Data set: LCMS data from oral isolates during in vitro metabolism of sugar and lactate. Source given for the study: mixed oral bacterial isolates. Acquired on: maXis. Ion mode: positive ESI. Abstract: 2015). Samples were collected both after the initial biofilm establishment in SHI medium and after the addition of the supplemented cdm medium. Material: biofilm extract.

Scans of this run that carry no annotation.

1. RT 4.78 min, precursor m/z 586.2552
# m/z | I(rel)
538.2928 | 100
538.7969 | 58
586.2598 | 50
539.2964 | 41
536.3135 | 27
546.7836 | 25
539.7898 | 24
584.2729 | 18
215.0612 | 14
529.2860 | 14

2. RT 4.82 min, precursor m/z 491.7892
# m/z | I(rel)
232.1324 | 100
491.7877 | 72
357.9791 | 61
440.2630 | 57
188.0992 | 51
256.9742 | 47
268.1411 | 47
483.7670 | 47
233.0670 | 47
459.5492 | 47

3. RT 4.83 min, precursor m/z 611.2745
# m/z | I(rel)
611.2774 | 100
560.3026 | 76
560.8027 | 23
561.3189 | 14
608.7661 | 14
608.2672 | 12
578.2775 | 10
321.9429 | 10
432.3978 | 10
546.2615 | 10

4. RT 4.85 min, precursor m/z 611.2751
# m/z | I(rel)
611.2751 | 100
560.3063 | 35
608.2642 | 34
560.8092 | 26
609.2672 | 18
608.7707 | 13
568.8035 | 13
313.2184 | 9
551.2827 | 9
303.9680 | 9

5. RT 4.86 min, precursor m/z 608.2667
# m/z | I(rel)
560.3022 | 100
560.8057 | 46
608.2698 | 43
561.3055 | 29
455.0339 | 18
371.8665 | 17
556.7493 | 16
514.4031 | 16
551.2920 | 16
515.2611 | 15

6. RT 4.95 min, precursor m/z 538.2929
# m/z | I(rel)
538.2927 | 100
527.2975 | 8
527.8057 | 7
535.2875 | 7
535.8086 | 7
107.9678 | 5
336.9969 | 5
377.4600 | 5
312.3773 | 4
276.1552 | 4

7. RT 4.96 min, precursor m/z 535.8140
# m/z | I(rel)
527.3000 | 100
535.8126 | 83
507.8567 | 77
399.9803 | 72
461.0353 | 72
495.2302 | 68
210.1167 | 67
133.0867 | 62
189.0758 | 60
276.9826 | 60

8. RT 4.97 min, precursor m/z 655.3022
# m/z | I(rel)
655.3001 | 100
604.8343 | 26
604.3313 | 22
652.8024 | 20
652.2965 | 16
653.2842 | 14
605.8408 | 11
207.0621 | 8
605.3331 | 7
477.3774 | 7

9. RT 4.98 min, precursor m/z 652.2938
# m/z | I(rel)
604.3308 | 100
612.3201 | 62
652.2960 | 56
612.8104 | 39
609.8580 | 28
604.8287 | 27
602.8550 | 23
322.1716 | 22
624.9352 | 22
590.3138 | 21

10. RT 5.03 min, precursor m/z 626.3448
# m/z | I(rel)
623.0267 | 100
624.0320 | 59
478.9853 | 20
541.0112 | 15
622.0218 | 14
559.0197 | 9
540.0097 | 7
560.0101 | 7
624.2397 | 7
542.0076 | 7

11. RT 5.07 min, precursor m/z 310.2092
# m/z | I(rel)
250.1770 | 100
251.1777 | 33
178.1392 | 14
252.9070 | 14
101.9480 | 13
246.9325 | 12
124.0526 | 12
191.1036 | 12
250.9486 | 12
283.7942 | 12

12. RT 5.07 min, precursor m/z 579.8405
# m/z | I(rel)
571.3304 | 100
578.3065 | 91
579.8417 | 85
571.8252 | 81
431.9719 | 80
577.2111 | 79
334.0349 | 75
556.8669 | 72
491.8878 | 65
506.5435 | 62

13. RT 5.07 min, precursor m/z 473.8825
# m/z | I(rel)
473.8825 | 100
439.9044 | 46
471.8772 | 35
472.2114 | 31
233.0664 | 30
440.2372 | 22
207.0547 | 17
440.9233 | 17
229.1524 | 14
435.8065 | 14

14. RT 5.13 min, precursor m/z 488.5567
# m/z | I(rel)
488.5598 | 100
486.8864 | 28
462.6694 | 14
145.0128 | 12
442.9903 | 12
401.4426 | 11
177.1101 | 11
465.9414 | 11
448.8740 | 11
100.9917 | 10

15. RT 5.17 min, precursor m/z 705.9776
# m/z | I(rel)
644.0092 | 100
705.9811 | 34
602.0347 | 19
457.2700 | 16
259.0075 | 16
526.9644 | 15
407.0405 | 15
655.3162 | 15
464.2632 | 15
512.2302 | 15

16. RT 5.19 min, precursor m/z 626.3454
# m/z | I(rel)
623.0303 | 100
624.0338 | 44
626.3463 | 25
622.0261 | 12
541.0025 | 12
478.9897 | 9
542.0063 | 8
596.5682 | 7
331.9468 | 7
144.0796 | 7

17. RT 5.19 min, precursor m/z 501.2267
# m/z | I(rel)
469.2555 | 100
430.9633 | 44
189.0436 | 43
397.3181 | 40
395.6894 | 40
174.0721 | 38
468.8585 | 38
163.0279 | 36
247.1577 | 36
289.9526 | 36

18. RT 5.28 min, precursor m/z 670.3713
# m/z | I(rel)
670.3696 | 100
667.8956 | 28
622.0223 | 24
339.8471 | 23
532.9202 | 21
594.9457 | 21
458.9013 | 20
497.9445 | 19
474.2693 | 18
655.2957 | 18

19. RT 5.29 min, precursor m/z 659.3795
# m/z | I(rel)
642.0209 | 100
177.1082 | 74
291.9622 | 60
602.0139 | 59
342.7111 | 56
532.3598 | 55
408.2419 | 51
539.2422 | 49
133.0959 | 48
232.1341 | 48

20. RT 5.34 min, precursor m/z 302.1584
# m/z | I(rel)
302.1599 | 100
116.0519 | 12
172.1133 | 12
119.9486 | 8
117.0553 | 7
194.0060 | 6
91.0529 | 6
169.9635 | 6
297.9297 | 6
268.9891 | 6

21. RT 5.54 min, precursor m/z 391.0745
# m/z | I(rel)
391.0745 | 100
349.0040 | 30
166.9801 | 21
221.1363 | 19
240.0571 | 18
167.0357 | 17
241.0603 | 17
257.0447 | 17
219.0224 | 17
249.0668 | 17

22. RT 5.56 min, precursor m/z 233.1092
# m/z | I(rel)
151.0347 | 100
233.1064 | 85
188.0921 | 17
109.0089 | 16
119.0003 | 15
101.9480 | 15
160.9838 | 14
210.2439 | 14
194.9387 | 14
131.0034 | 14

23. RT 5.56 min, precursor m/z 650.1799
# m/z | I(rel)
650.1859 | 100
518.1309 | 21
592.1741 | 19
622.0308 | 19
619.1590 | 17
620.1946 | 16
311.9028 | 15
602.0104 | 14
616.3415 | 14
548.1895 | 13

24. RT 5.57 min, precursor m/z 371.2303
# m/z | I(rel)
349.0053 | 100
371.2294 | 58
338.9992 | 40
348.0112 | 30
234.9414 | 27
298.9270 | 27
340.0050 | 27
331.9687 | 25
274.8902 | 24
227.9296 | 24

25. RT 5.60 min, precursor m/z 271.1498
# m/z | I(rel)
271.1508 | 100
102.9370 | 13
226.9780 | 13
192.9348 | 12
110.9813 | 11
178.9290 | 11
198.0155 | 10
167.1422 | 9
229.2172 | 9
231.9158 | 9

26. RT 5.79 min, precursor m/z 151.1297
# m/z | I(rel)
135.1040 | 100
134.0954 | 45
151.1300 | 32
120.0820 | 13
136.1054 | 12
123.0991 | 5
133.0064 | 5
118.9829 | 5
132.0030 | 5
149.0573 | 5

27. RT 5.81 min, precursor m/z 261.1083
# m/z | I(rel)
261.1096 | 100
259.1389 | 30
259.0909 | 20
193.9590 | 13
195.0526 | 13
257.9197 | 13
109.1004 | 12
222.8919 | 12
218.9370 | 12
99.0452 | 11

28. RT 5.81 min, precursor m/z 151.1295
# m/z | I(rel)
135.1035 | 100
134.0960 | 35
151.1304 | 33
136.1083 | 25
120.0794 | 23
132.0047 | 11
122.1031 | 7
108.0821 | 6
134.9391 | 6
139.0598 | 6

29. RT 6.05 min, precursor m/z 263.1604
# m/z | I(rel)
263.1607 | 100
252.0501 | 74
247.2485 | 72
222.9840 | 64
172.0509 | 59
228.1158 | 57
179.9661 | 54
121.0651 | 51
209.0652 | 51
248.9758 | 51

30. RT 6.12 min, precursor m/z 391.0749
# m/z | I(rel)
391.0765 | 100
349.0075 | 60
351.1368 | 49
360.0195 | 46
373.9653 | 46
255.0703 | 45
258.0796 | 44
349.9928 | 43
237.0969 | 42
213.9276 | 41

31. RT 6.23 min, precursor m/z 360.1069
# m/z | I(rel)
360.1074 | 100
247.9816 | 34
220.9734 | 26
304.0446 | 12
249.9773 | 8
248.9847 | 6
177.0005 | 6
305.0463 | 4
306.0518 | 4
221.9739 | 4

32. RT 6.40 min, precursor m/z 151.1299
# m/z | I(rel)
135.1042 | 100
134.0945 | 52
136.1068 | 34
151.1309 | 27
120.0799 | 24
132.0085 | 8
128.0229 | 6
122.0966 | 6
93.0522 | 6
132.0854 | 5

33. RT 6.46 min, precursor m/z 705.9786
# m/z | I(rel)
644.0057 | 100
645.0202 | 21
622.0204 | 17
351.1443 | 15
684.3757 | 12
196.0824 | 12
243.1475 | 11
550.0410 | 11
556.0363 | 11
602.0271 | 11

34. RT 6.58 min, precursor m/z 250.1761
# m/z | I(rel)
250.1768 | 100
182.0171 | 11
152.1101 | 10
214.0849 | 10
131.0039 | 9
214.0324 | 9
146.9968 | 9
225.9748 | 8
128.9863 | 8
184.9637 | 7

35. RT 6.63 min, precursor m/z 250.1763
# m/z | I(rel)
250.1778 | 100
119.0493 | 18
196.1383 | 12
149.0575 | 11
178.9985 | 11
118.9700 | 11
224.0077 | 11
207.9505 | 11
213.9220 | 11
184.9557 | 10

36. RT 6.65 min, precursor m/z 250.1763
# m/z | I(rel)
250.1759 | 100
206.9300 | 14
91.0550 | 14
221.0597 | 11
206.9930 | 10
222.9189 | 10
94.9800 | 10
185.0152 | 9
205.0505 | 9
191.0984 | 9

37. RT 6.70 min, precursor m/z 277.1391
# m/z | I(rel)
277.1398 | 100
201.0462 | 35
194.9363 | 23
219.0538 | 20
204.1224 | 12
113.0625 | 11
149.0161 | 10
183.0452 | 10
133.0180 | 10
220.0576 | 10

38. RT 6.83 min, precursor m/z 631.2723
# m/z | I(rel)
575.1741 | 100
603.1658 | 53
516.1473 | 51
312.9475 | 42
480.0338 | 42
546.1318 | 41
209.9640 | 37
358.1678 | 37
616.1952 | 35
617.1786 | 34

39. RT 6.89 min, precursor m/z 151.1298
# m/z | I(rel)
135.1038 | 100
134.0967 | 36
151.1310 | 18
136.1066 | 16
120.0814 | 8
108.0789 | 5

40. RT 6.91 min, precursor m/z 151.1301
# m/z | I(rel)
135.1040 | 100
151.1301 | 20
134.0964 | 19
136.1077 | 11
120.0805 | 5

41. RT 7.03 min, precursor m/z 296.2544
# m/z | I(rel)
296.2536 | 100
257.2480 | 17
237.1183 | 16
258.9691 | 14
192.9846 | 13
129.9622 | 12
255.0639 | 12
213.9741 | 11
237.1428 | 10
133.0960 | 10

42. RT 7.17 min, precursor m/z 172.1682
# m/z | I(rel)
172.1679 | 100
150.0126 | 17
132.0041 | 15
116.9790 | 8
165.9812 | 8
128.9907 | 6
131.0011 | 5
138.9823 | 5
130.9692 | 4

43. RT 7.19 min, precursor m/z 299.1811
# m/z | I(rel)
299.1813 | 100
257.2425 | 12
286.9882 | 10
111.1114 | 8
240.9939 | 8
277.1152 | 7
188.9567 | 7
206.9555 | 7
215.2014 | 7
258.2554 | 7

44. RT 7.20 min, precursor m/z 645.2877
# m/z | I(rel)
581.2361 | 100
494.2245 | 48
613.2614 | 36
463.2024 | 36
582.2454 | 35
403.1870 | 26
583.2471 | 24
614.2647 | 22
477.2334 | 22
297.1190 | 22

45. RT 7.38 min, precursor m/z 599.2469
# m/z | I(rel)
287.1383 | 100
269.1277 | 34
288.1379 | 32
271.1068 | 22
270.1137 | 19
367.2756 | 17
378.8727 | 16
286.9038 | 15
343.2234 | 15
186.0980 | 15

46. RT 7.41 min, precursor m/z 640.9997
# m/z | I(rel)
581.2390 | 100
416.2018 | 70
386.1844 | 53
641.0063 | 42
327.2245 | 32
415.1144 | 30
279.2029 | 30
375.1437 | 29
456.0960 | 29
251.1157 | 29

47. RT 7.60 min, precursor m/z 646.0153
# m/z | I(rel)
644.0088 | 100
494.2249 | 11
614.2682 | 6
463.1959 | 5
646.0182 | 5
462.2050 | 4
297.1211 | 4

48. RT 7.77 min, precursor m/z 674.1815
# m/z | I(rel)
616.1733 | 100
617.1796 | 52
557.1573 | 15
641.2592 | 15
633.1619 | 14
674.1765 | 14
614.1781 | 13
309.1186 | 12
558.1647 | 11
572.1436 | 11

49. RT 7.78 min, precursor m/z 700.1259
# m/z | I(rel)
672.1346 | 100
700.1237 | 57
673.1324 | 54
690.1405 | 41
654.1249 | 25
691.1456 | 23
630.0907 | 19
644.0025 | 15
660.1247 | 15
656.1553 | 15

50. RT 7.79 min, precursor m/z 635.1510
# m/z | I(rel)
616.1768 | 100
617.1757 | 67
635.1498 | 64
557.1683 | 40
614.1825 | 17
545.0488 | 17
633.1644 | 17
628.7376 | 15
424.1612 | 14
530.8642 | 14

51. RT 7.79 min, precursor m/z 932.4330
# m/z | I(rel)
616.1737 | 100
617.1762 | 39
618.1747 | 20
614.1889 | 11
884.1653 | 7
634.2213 | 7
718.0916 | 7
619.2068 | 6
309.2129 | 6
557.1564 | 6

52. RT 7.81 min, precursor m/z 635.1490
# m/z | I(rel)
635.1510 | 100
616.1772 | 91
617.1790 | 47
632.1748 | 28
571.1758 | 18
618.1746 | 16
557.1675 | 14
633.1730 | 13
556.1443 | 13
315.8271 | 12

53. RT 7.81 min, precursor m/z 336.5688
# m/z | I(rel)
281.1186 | 100
295.1848 | 90
258.0669 | 87
121.0958 | 85
331.1497 | 84
229.1092 | 81
276.9564 | 76
320.9870 | 75
299.1955 | 72
314.9047 | 71

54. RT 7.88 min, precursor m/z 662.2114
# m/z | I(rel)
618.1796 | 100
617.1786 | 41
619.1804 | 35
559.1678 | 34
558.1719 | 17
662.2190 | 13
616.1737 | 10
545.1527 | 8
544.1476 | 8
620.1828 | 7

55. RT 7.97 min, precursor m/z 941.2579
# m/z | I(rel)
616.1754 | 100
617.1842 | 60
779.8532 | 16
614.1651 | 15
557.1639 | 14
630.4103 | 14
614.1987 | 14
866.5889 | 14
521.4056 | 13
605.2963 | 13

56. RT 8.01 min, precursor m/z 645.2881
# m/z | I(rel)
581.2396 | 100
437.1963 | 76
416.1924 | 60
494.2202 | 46
243.1133 | 37
462.1992 | 36
613.2615 | 36
417.1958 | 29
582.2326 | 29
541.1620 | 28

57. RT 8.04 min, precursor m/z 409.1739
# m/z | I(rel)
409.1750 | 100
212.0161 | 54
254.0614 | 42
256.0597 | 36
169.9671 | 33
194.0028 | 26
213.0349 | 21
182.0117 | 18
196.0018 | 18
238.0540 | 17

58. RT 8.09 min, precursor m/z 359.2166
# m/z | I(rel)
359.2171 | 100
226.1752 | 9
276.0362 | 8
160.9332 | 8
247.9875 | 8
320.1317 | 8
174.1298 | 8
280.9215 | 7
278.9769 | 7
301.1642 | 7

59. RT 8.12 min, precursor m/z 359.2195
# m/z | I(rel)
359.2195 | 100
357.2073 | 21
182.0546 | 16
333.1880 | 12
232.9232 | 12
194.9053 | 11
325.0501 | 11
341.6950 | 11
215.9378 | 10
155.9805 | 10

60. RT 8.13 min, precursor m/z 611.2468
# m/z | I(rel)
555.1702 | 100
557.1651 | 45
611.2462 | 39
476.1725 | 33
556.1603 | 31
496.1440 | 25
361.1456 | 21
494.1952 | 21
371.1686 | 20
367.2108 | 20

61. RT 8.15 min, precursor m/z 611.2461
# m/z | I(rel)
555.1666 | 100
556.1650 | 37
611.2507 | 27
557.1541 | 25
416.1580 | 14
496.1633 | 13
476.1829 | 12
287.1129 | 11
588.9705 | 11
510.5693 | 10

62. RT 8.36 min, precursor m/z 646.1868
# m/z | I(rel)
644.0106 | 100
337.1033 | 99
329.2068 | 21
631.1600 | 14
646.1852 | 12
314.0435 | 9
338.0995 | 7
240.1219 | 7
399.0856 | 7
233.1542 | 7

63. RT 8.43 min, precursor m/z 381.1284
# m/z | I(rel)
381.1296 | 100
149.0617 | 20
337.1613 | 11
361.2437 | 11
367.1004 | 10
361.0134 | 10
191.0157 | 9
172.1170 | 9
247.1266 | 9
254.0542 | 9

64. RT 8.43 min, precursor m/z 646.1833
# m/z | I(rel)
644.0111 | 100
337.1063 | 20
603.1805 | 10
646.1894 | 10
581.2408 | 7
572.1590 | 6
449.2103 | 5
631.1636 | 5
325.1902 | 5
544.1506 | 5

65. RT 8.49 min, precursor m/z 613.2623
# m/z | I(rel)
557.1620 | 100
558.1665 | 27
555.1644 | 14
498.1471 | 12
611.2473 | 10
581.2544 | 7
554.2358 | 5
556.1674 | 5
539.1754 | 5
497.1547 | 4

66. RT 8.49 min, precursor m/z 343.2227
# m/z | I(rel)
343.2206 | 100
163.0744 | 22
341.2056 | 20
326.2987 | 16
293.0517 | 14
313.1061 | 12
156.0925 | 11
213.1076 | 11
303.9580 | 10
291.9250 | 10

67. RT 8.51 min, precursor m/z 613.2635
# m/z | I(rel)
557.1611 | 100
498.1522 | 22
558.1659 | 17
555.1589 | 14
611.2487 | 7
317.1974 | 5
206.9442 | 5
317.9848 | 5
556.1647 | 5
493.2530 | 5

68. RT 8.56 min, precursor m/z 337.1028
# m/z | I(rel)
337.1038 | 100
203.9119 | 13
335.2192 | 13
335.2656 | 13
110.9814 | 13
240.0725 | 11
268.9436 | 10
215.1752 | 10
107.9642 | 9
290.9430 | 9

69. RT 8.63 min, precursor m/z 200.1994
# m/z | I(rel)
200.2012 | 100
156.0801 | 22
186.0915 | 20
176.9786 | 13
128.9501 | 10
142.9734 | 10
177.0833 | 9
137.0605 | 8
157.0862 | 8
114.0891 | 8

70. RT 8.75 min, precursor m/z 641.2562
# m/z | I(rel)
641.2606 | 100
386.1824 | 74
344.1726 | 51
404.1931 | 46
316.1456 | 40
387.1912 | 28
185.2101 | 26
251.0750 | 25
327.1349 | 24
334.9198 | 23

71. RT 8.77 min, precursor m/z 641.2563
# m/z | I(rel)
641.2491 | 100
430.1758 | 89
386.1810 | 76
344.1716 | 58
196.0574 | 35
370.1522 | 32
412.1683 | 32
277.0955 | 29
102.0727 | 27
387.1885 | 23

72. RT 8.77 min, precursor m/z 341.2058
# m/z | I(rel)
339.1917 | 100
326.2982 | 80
282.9367 | 53
275.1180 | 50
186.9312 | 48
203.0660 | 48
190.8920 | 45
283.2816 | 45
245.1003 | 44
163.0890 | 43

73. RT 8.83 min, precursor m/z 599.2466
# m/z | I(rel)
597.2678 | 100
523.2314 | 39
599.2526 | 22
582.2489 | 19
508.2103 | 18
409.1393 | 12
509.2123 | 12
583.2463 | 12
582.2422 | 11
496.1903 | 11

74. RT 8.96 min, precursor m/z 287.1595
# m/z | I(rel)
287.1614 | 100
130.0712 | 15
171.0781 | 13
182.0789 | 13
158.1081 | 12
161.1000 | 12
184.0743 | 12
96.0536 | 12
188.9201 | 12
285.3085 | 12

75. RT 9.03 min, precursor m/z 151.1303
# m/z | I(rel)
135.1039 | 100
134.0965 | 25
151.1301 | 21
136.1066 | 12
120.0807 | 9

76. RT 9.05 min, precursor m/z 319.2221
# m/z | I(rel)
319.2251 | 100
299.1990 | 18
283.2114 | 17
317.2116 | 15
156.0925 | 12
273.1739 | 12
201.9389 | 12
259.1775 | 11
273.2166 | 11
283.1678 | 11

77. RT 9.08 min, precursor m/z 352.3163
# m/z | I(rel)
352.3157 | 100
151.1102 | 15
239.9246 | 14
251.8512 | 13
140.0708 | 13
146.9581 | 13
159.1131 | 13
336.9185 | 12
335.2912 | 12
188.9419 | 12

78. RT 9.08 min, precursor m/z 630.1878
# m/z | I(rel)
630.1929 | 100
557.1570 | 45
571.1761 | 32
343.2147 | 27
628.1968 | 23
558.1596 | 20
498.1512 | 17
385.3971 | 15
579.2213 | 15
572.1793 | 14

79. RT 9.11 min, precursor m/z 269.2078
# m/z | I(rel)
269.2090 | 100
233.2301 | 11
263.0105 | 10
193.0067 | 9
231.2072 | 9
247.1296 | 9
142.9686 | 9
237.0999 | 8
206.0404 | 8
105.0681 | 8

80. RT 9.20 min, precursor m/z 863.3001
# m/z | I(rel)
622.0279 | 100
242.2834 | 37
623.0347 | 21
243.2871 | 14
624.0239 | 8
134.0943 | 6
844.0563 | 6
244.2910 | 6
661.7667 | 6
757.8959 | 6

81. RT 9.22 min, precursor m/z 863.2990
# m/z | I(rel)
622.0281 | 100
242.2845 | 60
243.2872 | 36
623.0302 | 33
612.1805 | 8
163.0305 | 7
504.0565 | 6
149.0938 | 6
684.2819 | 6
514.2186 | 6

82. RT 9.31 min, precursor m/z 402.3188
# m/z | I(rel)
313.2704 | 100
314.2750 | 36
348.9921 | 25
315.2798 | 15
384.3103 | 15
402.3235 | 15
299.1989 | 13
367.9957 | 13
227.0621 | 12
369.0095 | 12

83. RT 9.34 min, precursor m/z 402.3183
# m/z | I(rel)
313.2711 | 100
314.2729 | 26
364.0068 | 20
139.1161 | 18
245.2217 | 18
170.9433 | 17
364.3714 | 17
346.1610 | 17
268.9045 | 16
153.0663 | 16

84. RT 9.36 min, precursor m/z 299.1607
# m/z | I(rel)
299.1617 | 100
258.2769 | 17
242.2949 | 10
238.9976 | 9
248.1005 | 8
189.1253 | 7
134.0068 | 7
169.1216 | 7
222.1794 | 7
266.2546 | 7

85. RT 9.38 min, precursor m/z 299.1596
# m/z | I(rel)
299.1606 | 100
257.2408 | 26
258.2791 | 23
197.1317 | 17
281.1892 | 12
234.9749 | 11
256.2987 | 10
199.1065 | 9
266.0955 | 9
261.1162 | 9

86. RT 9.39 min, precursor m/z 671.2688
# m/z | I(rel)
630.1885 | 100
669.4124 | 89
480.2160 | 49
571.1824 | 43
616.1656 | 35
671.2690 | 30
386.1555 | 24
465.1958 | 23
632.2007 | 21
481.2147 | 20

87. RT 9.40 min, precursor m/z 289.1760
# m/z | I(rel)
289.1757 | 100
287.2054 | 15
171.0791 | 15
148.9747 | 11
251.1221 | 11
183.0064 | 10
251.1788 | 10
184.9500 | 10
212.1614 | 10
269.9171 | 9

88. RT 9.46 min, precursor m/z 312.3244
# m/z | I(rel)
312.3258 | 100
291.7210 | 17
305.7406 | 15
280.9150 | 15
176.9407 | 15
306.1479 | 14
210.1487 | 14
280.8817 | 14
101.9501 | 14
293.1436 | 13

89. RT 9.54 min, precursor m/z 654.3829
# m/z | I(rel)
654.3805 | 100
365.1363 | 41
616.1743 | 37
617.1797 | 28
652.7311 | 26
348.2824 | 25
366.1406 | 23
652.0336 | 23
117.0965 | 19
246.1140 | 19

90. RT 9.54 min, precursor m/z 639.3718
# m/z | I(rel)
365.1353 | 100
639.3722 | 59
610.6889 | 31
366.1376 | 29
614.6502 | 21
600.9662 | 20
637.7028 | 20
199.1247 | 19
275.1510 | 19
632.0407 | 18

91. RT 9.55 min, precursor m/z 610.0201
# m/z | I(rel)
610.0220 | 100
365.1312 | 78
580.6711 | 53
581.0037 | 48
407.2014 | 38
221.1395 | 34
475.3799 | 32
581.3475 | 32
471.2493 | 31
608.3603 | 31

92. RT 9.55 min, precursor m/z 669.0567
# m/z | I(rel)
365.1349 | 100
366.1365 | 33
630.1910 | 21
639.3646 | 15
669.0614 | 13
325.2107 | 12
667.3956 | 11
640.0362 | 10
647.3273 | 9
326.2196 | 9

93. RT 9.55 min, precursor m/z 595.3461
# m/z | I(rel)
595.3491 | 100
567.2240 | 37
365.1399 | 23
566.6594 | 20
593.3475 | 17
593.6857 | 17
568.2252 | 16
587.3397 | 16
556.6562 | 15
581.2830 | 15

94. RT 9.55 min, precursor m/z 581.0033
# m/z | I(rel)
581.0092 | 100
552.3213 | 46
176.1131 | 40
254.1526 | 39
579.0156 | 37
243.1445 | 35
287.1452 | 34
189.0514 | 34
353.2210 | 34
523.9766 | 33

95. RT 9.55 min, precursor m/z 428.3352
# m/z | I(rel)
339.2878 | 100
428.3339 | 52
95.0828 | 17
105.0365 | 14
113.0414 | 13
340.2902 | 13
406.1940 | 13
106.0399 | 12
249.9630 | 11
160.9899 | 11

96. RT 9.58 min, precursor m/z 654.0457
# m/z | I(rel)
654.0415 | 100
365.1348 | 96
616.1797 | 73
625.3702 | 61
617.1664 | 47
476.1831 | 47
625.0280 | 42
624.7002 | 39
491.2007 | 34
629.3378 | 28

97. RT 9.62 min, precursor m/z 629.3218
# m/z | I(rel)
629.3243 | 100
365.1353 | 44
595.3494 | 41
627.3212 | 41
127.1463 | 31
144.0798 | 31
177.1104 | 28
627.6541 | 27
557.1666 | 25
331.2126 | 22

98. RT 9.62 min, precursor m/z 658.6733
# m/z | I(rel)
658.6791 | 100
365.1384 | 62
616.1740 | 50
656.2762 | 30
625.0372 | 28
656.6678 | 23
657.0075 | 23
614.6507 | 21
624.6924 | 21
632.3064 | 19

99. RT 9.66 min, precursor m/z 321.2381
# m/z | I(rel)
321.2402 | 100
263.2427 | 16
283.2116 | 10
185.1317 | 9
123.1237 | 8
281.2409 | 8
269.9044 | 8
209.0598 | 7
263.2014 | 7
287.0999 | 7

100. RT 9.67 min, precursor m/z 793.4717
# m/z | I(rel)
793.4740 | 100
727.9172 | 19
749.4498 | 18
756.8890 | 17
756.4111 | 16
750.4399 | 15
365.1399 | 15
757.9351 | 13
791.4570 | 13
580.2906 | 12

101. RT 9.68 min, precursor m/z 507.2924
# m/z | I(rel)
507.2958 | 100
177.1155 | 38
478.2773 | 36
505.2823 | 32
504.9151 | 26
209.1144 | 20
304.1803 | 18
225.0753 | 17
407.1815 | 17
491.4868 | 16

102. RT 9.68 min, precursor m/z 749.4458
# m/z | I(rel)
749.4477 | 100
712.3652 | 12
386.1810 | 10
705.9154 | 9
705.4205 | 8
707.2885 | 7
705.9874 | 7
291.2286 | 7
581.2499 | 7
365.1342 | 6

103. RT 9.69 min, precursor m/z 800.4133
# m/z | I(rel)
800.4191 | 100
749.4454 | 25
365.1376 | 24
407.2136 | 20
797.9101 | 17
760.9682 | 17
798.4180 | 17
434.0556 | 13
749.9534 | 13
760.4696 | 13

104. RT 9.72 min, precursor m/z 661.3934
# m/z | I(rel)
661.3948 | 100
365.1364 | 49
659.0170 | 19
291.2285 | 11
659.6822 | 11
366.1409 | 9
659.3570 | 9
659.4109 | 9
617.8701 | 9
631.3204 | 9

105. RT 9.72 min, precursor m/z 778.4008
# m/z | I(rel)
778.3976 | 100
365.1349 | 58
172.1163 | 25
340.8240 | 22
547.9987 | 22
232.1222 | 20
475.0415 | 20
469.1433 | 20
680.4767 | 20
728.9266 | 20

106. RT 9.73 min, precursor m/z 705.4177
# m/z | I(rel)
365.1354 | 100
705.4201 | 38
366.1377 | 21
243.0956 | 4

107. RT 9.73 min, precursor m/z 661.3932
# m/z | I(rel)
661.3933 | 100
365.1351 | 30
341.2073 | 15
362.9131 | 10
380.9235 | 9
133.0843 | 8
243.1507 | 7
659.3418 | 6
639.3817 | 6
658.6703 | 6

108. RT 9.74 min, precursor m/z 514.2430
# m/z | I(rel)
514.2451 | 100
511.2321 | 42
512.2574 | 32
511.9517 | 24
177.1155 | 21
293.6789 | 21
384.0739 | 20
492.9392 | 18
404.2349 | 18
173.0739 | 17

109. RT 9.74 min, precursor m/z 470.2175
# m/z | I(rel)
470.2176 | 100
363.3390 | 22
204.0987 | 20
467.7195 | 20
331.1136 | 19
424.7025 | 19
318.6665 | 18
454.2579 | 18
419.7593 | 17
419.2529 | 17

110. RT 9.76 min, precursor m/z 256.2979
# m/z | I(rel)
256.2990 | 100
189.0788 | 17
210.1401 | 16
130.0659 | 15
101.9481 | 13
181.1590 | 13
244.1976 | 13
214.9214 | 12
205.9977 | 12
114.9644 | 11

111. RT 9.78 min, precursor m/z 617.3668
# m/z | I(rel)
617.3685 | 100
615.3912 | 7
540.0026 | 5
614.6524 | 5
477.9980 | 5
614.8684 | 5
615.3165 | 5
277.8348 | 4
213.0815 | 4
615.6695 | 4

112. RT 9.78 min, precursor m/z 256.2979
# m/z | I(rel)
256.2997 | 100
211.1192 | 13
198.9045 | 11
182.0816 | 11
125.0967 | 11
160.9965 | 10
195.9961 | 10
133.0501 | 10
153.0246 | 9
170.9564 | 9

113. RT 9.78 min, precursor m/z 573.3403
# m/z | I(rel)
573.3397 | 100
570.9536 | 37
121.0673 | 19
571.3408 | 15
144.0702 | 14
199.1291 | 14
515.7725 | 13
571.0031 | 13
553.2197 | 12
570.6201 | 12

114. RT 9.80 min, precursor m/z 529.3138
# m/z | I(rel)
529.3138 | 100
498.9315 | 17
512.9426 | 17
527.2619 | 16
478.9491 | 16
287.1503 | 15
347.1914 | 15
366.9939 | 14
517.0162 | 14
453.5457 | 14

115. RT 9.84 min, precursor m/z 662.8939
# m/z | I(rel)
661.3922 | 100
362.9120 | 30
221.1335 | 25
363.9138 | 24
341.1982 | 18
617.3642 | 16
433.2058 | 16
380.9229 | 15
424.9691 | 14
382.9308 | 14

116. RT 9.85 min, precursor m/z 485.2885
# m/z | I(rel)
485.2903 | 100
435.1506 | 19
482.8943 | 19
102.0666 | 18
196.0824 | 17
246.0078 | 17
177.1261 | 15
199.1262 | 15
270.0186 | 15
289.9324 | 15

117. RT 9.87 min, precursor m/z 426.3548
# m/z | I(rel)
426.3573 | 100
121.0969 | 29
339.2923 | 22
367.2815 | 21
367.1996 | 15
394.4792 | 15
167.9902 | 15
214.9944 | 14
395.2187 | 14
145.0009 | 13

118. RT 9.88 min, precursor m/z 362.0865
# m/z | I(rel)
362.0864 | 100
172.1151 | 55
228.0852 | 34
156.9915 | 26
301.1437 | 17
275.2360 | 15
232.9446 | 12
127.0273 | 12
360.1934 | 12
297.9953 | 11
